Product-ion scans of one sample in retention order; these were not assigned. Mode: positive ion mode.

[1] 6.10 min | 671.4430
(133.099 : 54)
(143.111 : 49)
(171.806 : 49)
(189.111 : 59)
(239.109 : 49)
(299.197 : 62)
(339.256 : 52)
(371.216 : 72)
(384.233 : 54)
(397.378 : 60)
(435.228 : 53)
(463.279 : 52)
(467.309 : 54)
(477.285 : 65)
(530.811 : 49)
(654.405 : 59)
(669.396 : 71)
(671.448 : 100)

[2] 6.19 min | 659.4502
(132.035 : 33)
(147.079 : 33)
(173.098 : 33)
(187.147 : 34)
(189.120 : 32)
(221.191 : 35)
(227.134 : 33)
(235.174 : 36)
(241.160 : 33)
(253.194 : 37)
(346.208 : 35)
(409.299 : 33)
(435.328 : 53)
(623.428 : 100)
(624.427 : 48)
(625.404 : 40)
(641.442 : 64)
(657.363 : 40)

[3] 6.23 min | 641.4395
(93.073 : 28)
(119.091 : 35)
(137.134 : 100)
(141.099 : 27)
(156.109 : 28)
(183.102 : 27)
(215.134 : 26)
(265.180 : 39)
(294.235 : 27)
(325.137 : 27)
(435.328 : 38)
(449.314 : 27)
(469.338 : 32)
(497.286 : 27)
(605.426 : 27)
(605.440 : 37)
(639.374 : 38)
(641.432 : 61)

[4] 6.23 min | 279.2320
(81.068 : 25)
(109.100 : 30)
(111.081 : 29)
(123.001 : 25)
(125.135 : 35)
(147.124 : 26)
(149.028 : 35)
(155.165 : 26)
(166.136 : 29)
(191.134 : 30)
(209.157 : 25)
(237.157 : 33)
(237.200 : 25)
(239.209 : 28)
(245.233 : 41)
(263.286 : 27)
(266.149 : 26)
(279.234 : 100)

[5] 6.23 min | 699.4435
(131.080 : 39)
(157.085 : 28)
(193.082 : 27)
(207.112 : 34)
(245.143 : 28)
(281.136 : 32)
(309.193 : 27)
(310.186 : 26)
(343.237 : 27)
(357.169 : 31)
(426.308 : 27)
(427.376 : 31)
(435.316 : 27)
(505.758 : 26)
(656.385 : 27)
(683.385 : 27)
(697.424 : 92)
(699.435 : 100)

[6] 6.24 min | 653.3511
(125.098 : 29)
(151.150 : 27)
(155.108 : 28)
(160.104 : 27)
(161.095 : 30)
(163.116 : 30)
(170.900 : 38)
(221.126 : 34)
(233.048 : 30)
(335.208 : 44)
(409.235 : 32)
(437.180 : 30)
(437.221 : 68)
(466.215 : 27)
(533.264 : 27)
(628.901 : 33)
(650.394 : 37)
(653.356 : 100)

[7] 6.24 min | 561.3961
(91.054 : 34)
(97.065 : 38)
(109.062 : 39)
(141.127 : 36)
(153.098 : 40)
(167.106 : 35)
(171.097 : 57)
(189.114 : 100)
(216.922 : 34)
(221.144 : 34)
(227.128 : 41)
(245.141 : 53)
(290.181 : 37)
(483.354 : 45)
(486.318 : 35)
(527.386 : 48)
(543.326 : 36)
(543.384 : 67)

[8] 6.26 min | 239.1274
(105.033 : 73)
(105.119 : 30)
(107.035 : 30)
(117.094 : 36)
(121.101 : 30)
(138.132 : 30)
(162.100 : 30)
(163.076 : 100)
(163.111 : 36)
(200.984 : 42)
(215.977 : 33)
(216.070 : 36)
(224.068 : 36)
(239.124 : 83)

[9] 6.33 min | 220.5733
(105.033 : 69)
(128.960 : 9)
(160.991 : 18)
(161.099 : 27)
(163.073 : 69)
(197.015 : 39)
(198.014 : 30)
(200.067 : 21)
(209.034 : 21)
(209.065 : 100)
(209.117 : 12)
(210.058 : 7)
(215.033 : 25)
(218.071 : 24)

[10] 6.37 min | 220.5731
(105.036 : 58)
(106.039 : 26)
(160.991 : 26)
(163.075 : 23)
(179.001 : 24)
(181.009 : 21)
(193.016 : 20)
(197.013 : 22)
(209.065 : 100)
(209.229 : 5)
(215.019 : 43)
(218.071 : 32)

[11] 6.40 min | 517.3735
(102.065 : 35)
(113.059 : 35)
(125.093 : 57)
(133.085 : 45)
(177.113 : 51)
(227.127 : 100)
(239.188 : 35)
(242.155 : 34)
(245.140 : 87)
(254.164 : 35)
(300.857 : 38)
(311.253 : 74)
(327.234 : 33)
(442.341 : 32)
(482.362 : 49)
(483.331 : 51)
(498.478 : 31)
(499.362 : 47)

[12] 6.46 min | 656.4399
(121.063 : 17)
(133.087 : 53)
(144.076 : 13)
(156.107 : 14)
(169.119 : 19)
(177.112 : 25)
(247.205 : 28)
(257.158 : 14)
(283.170 : 20)
(291.230 : 21)
(309.154 : 14)
(406.725 : 15)
(437.275 : 16)
(640.436 : 26)
(647.930 : 47)
(648.437 : 16)
(650.390 : 17)
(656.440 : 100)

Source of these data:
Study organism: Homo sapiens
MS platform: maXis
Preparation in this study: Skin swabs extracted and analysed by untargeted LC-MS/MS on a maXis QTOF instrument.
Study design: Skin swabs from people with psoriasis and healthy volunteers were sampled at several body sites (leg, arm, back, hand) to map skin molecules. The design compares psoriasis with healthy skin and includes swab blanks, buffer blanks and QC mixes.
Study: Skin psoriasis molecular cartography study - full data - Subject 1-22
